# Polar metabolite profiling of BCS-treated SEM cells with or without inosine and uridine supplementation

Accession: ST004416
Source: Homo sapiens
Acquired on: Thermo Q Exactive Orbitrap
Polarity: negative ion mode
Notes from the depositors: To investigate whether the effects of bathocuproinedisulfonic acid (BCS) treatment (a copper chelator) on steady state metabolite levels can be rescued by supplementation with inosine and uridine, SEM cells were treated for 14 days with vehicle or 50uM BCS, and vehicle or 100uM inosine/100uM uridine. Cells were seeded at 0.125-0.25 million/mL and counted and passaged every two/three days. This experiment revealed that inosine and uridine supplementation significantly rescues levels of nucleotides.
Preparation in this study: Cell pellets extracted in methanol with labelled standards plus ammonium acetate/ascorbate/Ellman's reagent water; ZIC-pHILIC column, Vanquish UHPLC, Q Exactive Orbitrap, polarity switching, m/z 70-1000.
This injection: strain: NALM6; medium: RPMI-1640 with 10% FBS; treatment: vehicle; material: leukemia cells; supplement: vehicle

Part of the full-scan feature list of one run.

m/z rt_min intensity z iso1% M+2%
790.941 15.57 8.8e4 - - -
359.026 15.57 7.9e4 - - -
781.960 15.57 7.3e4 1 35 -
279.939 15.57 2.8e4 - - -
172.831 15.57 2.5e4 - - -
371.975 15.59 5.3e4 - - -
257.925 15.59 5.1e4 - - -
309.916 15.59 4.4e4 - - -
499.149 15.59 4.1e4 - - -
82.954 15.59 2.8e4 - - -
427.940 15.61 5.0e4 - - -
259.921 15.61 4.1e4 - - -
338.974 15.61 3.1e4 - - -
143.036 15.61 2.8e4 - - -
185.119 15.61 2.6e4 - - -
166.045 15.61 2.6e4 - - -
341.109 15.61 2.5e4 - - -
389.475 15.63 3.4e5 2 31 -
779.962 15.63 2.7e5 1 35 -
394.938 15.63 7.8e4 - - -
450.948 15.63 4.3e4 - - -
193.025 15.63 3.4e4 - - -
244.994 15.63 3.1e4 - - -
138.972 15.63 3.1e4 - - -
801.943 15.63 2.8e4 - - -
194.047 15.63 2.6e4 - - -
192.912 15.65 4.9e4 - - -
487.200 15.65 3.5e4 - - -
217.036 15.65 2.9e4 - - -
174.963 15.65 2.8e4 - - -
77.970 15.65 2.7e4 - - -
206.031 15.65 2.4e4 - - -
129.021 15.67 1.5e6 - - -
247.987 15.67 6.2e4 - - -
398.958 15.67 4.4e4 - - -
352.013 15.67 4.2e4 - - -
314.006 15.67 3.8e4 - - -
185.970 15.67 3.5e4 - - -
222.983 15.67 3.4e4 - - -
102.020 15.67 3.0e4 - - -
395.000 15.67 3.0e4 - - -
127.053 15.67 2.5e4 - - -
390.474 15.69 6.3e4 - - -
184.962 15.69 4.2e4 - - -
340.955 15.69 2.7e4 - - -
339.057 15.71 3.3e4 - - -
218.945 15.71 3.3e4 - - -
138.943 15.71 2.9e4 - - -
335.902 15.71 2.8e4 - - -
111.030 15.71 2.7e4 - - -
199.955 15.71 2.5e4 - - -
108.005 15.71 2.4e4 - - -
174.938 15.73 3.3e4 - - -
287.005 15.73 3.2e4 - - -
80.965 15.75 7.1e5 - - -
89.024 15.75 6.3e5 - - -
394.986 15.75 7.1e4 - - -
197.959 15.75 5.4e4 - - -
364.981 15.75 5.3e4 - - -
273.883 15.75 5.0e4 - - -
253.002 15.75 4.7e4 - - -
112.990 15.77 2.2e5 - - -
175.018 15.77 5.8e4 - - -
501.216 15.79 3.7e4 - - -
337.041 15.79 3.1e4 - - -
130.052 15.79 2.7e4 - - -
363.977 15.81 4.4e5 - - -
485.134 15.81 3.2e4 - - -
173.083 15.81 2.9e4 - - -
137.045 15.81 2.5e4 - - -
550.919 15.83 3.5e4 - - -
185.156 15.83 3.3e4 - - -
128.037 15.85 7.9e5 - - -
80.965 15.85 6.8e5 - - -
607.938 15.85 3.5e4 - - -
156.003 15.85 2.4e4 - - -
405.031 15.87 1.2e5 - - -
74.994 15.87 5.7e4 - - -
184.992 15.87 3.0e4 - - -
309.985 15.89 3.2e4 - - -
138.943 15.89 3.1e4 - - -
353.975 15.89 3.0e4 - - -
126.906 15.89 2.3e4 - - -
468.959 15.91 4.3e4 - - -
176.934 15.91 3.4e4 - - -
127.041 15.91 2.8e4 - - -
337.998 15.91 2.7e4 - - -
238.892 15.91 2.5e4 - - -
77.970 15.91 2.5e4 - - -
135.047 15.91 2.5e4 - - -
458.910 15.93 3.7e4 - - -
281.249 15.93 2.6e4 - - -
259.977 15.93 2.5e4 - - -
121.001 15.93 2.4e4 - - -
185.083 15.95 3.2e4 - - -
123.058 15.95 2.8e4 - - -
168.083 15.95 2.5e4 - - -
199.955 15.95 2.4e4 - - -
80.965 15.97 6.8e5 - - -
381.988 15.97 5.7e5 1 17 6
126.987 15.97 3.2e4 - - -
427.958 15.97 3.1e4 - - -
269.212 15.97 2.7e4 - - -
260.873 15.99 3.9e4 - - -
335.902 15.99 2.6e4 - - -
189.042 15.99 2.6e4 - - -
127.005 16.01 4.2e5 - - -
259.046 16.01 2.8e4 - - -
152.048 16.03 2.6e4 - - -
393.999 16.07 4.4e4 - - -
312.894 16.07 3.7e4 - - -
127.053 16.07 2.5e4 - - -
89.024 16.09 6.3e5 - - -
170.834 16.09 5.7e4 - - -
174.963 16.09 3.1e4 - - -
138.972 16.09 2.9e4 - - -
279.939 16.09 2.5e4 - - -
139.053 16.09 2.5e4 - - -
172.959 16.11 8.8e5 - - -
175.018 16.11 4.9e4 - - -
326.052 16.11 4.2e4 - - -
135.946 16.13 4.1e4 - - -
389.986 16.13 3.9e4 - - -
199.026 16.13 2.9e4 - - -
333.019 16.13 2.4e4 - - -
314.886 16.15 6.3e4 - - -
350.861 16.15 4.5e4 - - -
395.000 16.15 3.7e4 - - -
266.026 16.15 3.1e4 - - -
494.890 16.15 2.7e4 - - -
287.953 16.15 2.5e4 - - -
482.961 16.15 2.4e4 - - -
533.059 16.17 8.5e4 - - -
431.970 16.17 8.0e4 - - -
188.987 16.17 3.9e4 - - -
259.977 16.17 3.7e4 - - -
261.966 16.19 1.4e5 - - -
442.962 16.19 6.2e4 - - -
134.962 16.19 4.5e4 - - -
398.957 16.19 3.7e4 - - -
358.881 16.19 3.4e4 - - -
368.055 16.19 3.0e4 - - -
216.993 16.19 2.6e4 - - -
407.902 16.21 4.1e4 - - -
238.892 16.23 2.8e4 - - -
224.057 16.25 2.3e4 - - -
433.932 16.27 2.9e4 - - -
288.975 16.27 2.6e4 - - -
391.982 16.27 2.6e4 - - -
229.987 16.27 2.4e4 - - -
172.831 16.29 3.4e4 - - -
484.880 16.29 2.8e4 - - -
256.976 16.29 2.7e4 - - -
90.028 16.29 2.7e4 - - -
83.025 16.29 2.5e4 - - -
258.008 16.31 2.7e4 - - -
136.941 16.33 3.3e4 - - -
459.042 16.33 2.7e4 - - -
123.058 16.33 2.5e4 - - -
197.978 16.35 3.2e4 - - -
430.864 16.35 3.0e4 - - -
153.993 16.35 2.8e4 - - -
127.078 16.35 2.4e4 - - -
284.974 16.35 2.3e4 - - -
183.000 16.37 2.8e4 - - -
206.031 16.37 2.8e4 - - -
369.988 16.39 1.6e5 1 18 -
82.954 16.39 2.4e4 - - -
89.024 16.41 5.8e5 - - -
328.925 16.41 1.5e5 - - -
310.902 16.41 4.9e4 - - -
395.000 16.41 3.2e4 - - -
108.023 16.41 2.4e4 - - -
80.965 16.43 6.7e5 - - -
406.903 16.43 1.6e5 - - -
94.984 16.43 2.9e4 - - -
339.057 16.43 2.8e4 - - -
134.917 16.43 2.7e4 - - -
283.961 16.45 4.8e4 - - -
330.980 16.45 3.5e4 - - -
289.029 16.45 2.9e4 - - -
341.109 16.45 2.5e4 - - -
172.959 16.47 9.5e5 - - -
158.977 16.47 2.3e5 - - -
175.018 16.47 4.7e4 - - -
392.863 16.47 3.4e4 - - -
129.021 16.49 1.4e6 - - -
401.960 16.49 8.3e5 1 16 8
138.021 16.49 5.9e5 - - -
425.971 16.49 3.4e5 1 17 7
168.837 16.49 4.4e4 - - -
292.891 16.53 4.7e4 - - -
207.013 16.53 4.0e4 - - -
185.156 16.53 4.0e4 - - -
111.030 16.53 2.5e4 - - -
89.024 16.55 6.2e5 - - -
127.005 16.55 3.8e5 - - -
112.990 16.55 1.8e5 - - -
175.018 16.55 4.7e4 - - -
196.980 16.57 4.1e4 - - -
194.047 16.57 2.8e4 - - -
151.041 16.57 2.6e4 - - -
399.021 16.59 5.0e4 - - -
127.053 16.59 3.2e4 - - -
200.003 16.59 2.9e4 - - -
177.093 16.59 2.3e4 - - -
94.977 16.61 3.2e4 - - -
118.024 16.61 2.7e4 - - -
108.005 16.61 2.4e4 - - -
80.965 16.63 6.5e5 - - -
236.912 16.63 4.9e4 - - -
174.963 16.63 4.0e4 - - -
89.024 16.65 5.8e5 - - -
288.909 16.65 4.3e4 - - -
228.000 16.65 3.5e4 - - -
332.897 16.65 3.1e4 - - -
314.007 16.65 2.6e4 - - -
174.014 16.65 2.4e4 - - -
286.912 16.67 8.1e4 - - -
108.023 16.67 2.4e4 - - -
357.010 16.69 3.0e4 - - -
185.083 16.69 2.8e4 - - -
329.925 16.69 2.8e4 - - -
210.932 16.72 6.9e4 - - -
229.987 16.72 2.6e4 - - -
238.892 16.72 2.3e4 - - -
80.965 16.74 6.4e5 - - -
208.935 16.74 1.6e5 - - -
156.956 16.74 3.8e4 - - -
80.965 16.76 5.9e5 - - -
234.922 16.78 3.2e4 - - -
226.997 16.80 4.0e5 - - -
175.019 16.80 3.7e4 - - -
276.932 16.80 2.6e4 - - -
430.864 16.80 2.5e4 - - -
89.024 16.82 5.6e5 - - -
127.005 16.82 3.5e5 - - -
132.869 16.82 1.5e5 - - -
250.948 16.82 1.1e5 - - -
254.919 16.82 6.7e4 - - -
221.083 16.84 2.8e4 - - -
354.879 16.86 4.3e4 - - -
126.032 16.86 2.7e4 - - -
417.031 16.86 2.6e4 - - -
313.931 16.88 4.7e4 - - -
235.954 16.88 3.0e4 - - -
254.016 16.90 1.0e5 - - -
358.880 16.90 2.5e4 - - -
258.894 16.92 3.1e4 - - -
414.845 16.92 3.0e4 - - -
126.987 16.92 2.5e4 - - -
242.905 16.92 2.5e4 - - -
333.019 16.94 2.4e4 - - -
138.021 16.96 6.1e5 - - -
175.018 16.96 3.6e4 - - -
112.989 16.98 1.9e5 - - -
172.959 17.00 1.2e6 - - -
228.994 17.00 1.5e5 - - -
176.943 17.02 2.5e4 - - -
238.892 17.02 2.5e4 - - -
89.024 17.06 5.6e5 - - -
197.978 17.06 2.5e4 - - -
94.977 17.10 2.9e4 - - -
236.005 17.12 3.4e4 - - -
127.005 17.14 3.4e5 - - -
112.990 17.16 1.8e5 - - -
122.969 17.18 2.1e5 - - -
89.024 17.20 5.6e5 - - -
394.944 17.20 2.7e4 - - -
100.986 17.22 3.6e5 - - -
112.990 17.24 2.0e5 - - -
376.861 17.26 5.2e4 - - -
221.083 17.26 2.7e4 - - -
360.888 17.28 2.3e4 - - -
298.886 17.30 2.7e4 - - -
89.024 17.34 5.4e5 - - -
322.889 17.34 2.3e4 - - -
396.970 17.41 7.3e4 - - -
89.024 17.43 5.5e5 - - -
112.990 17.43 2.0e5 - - -
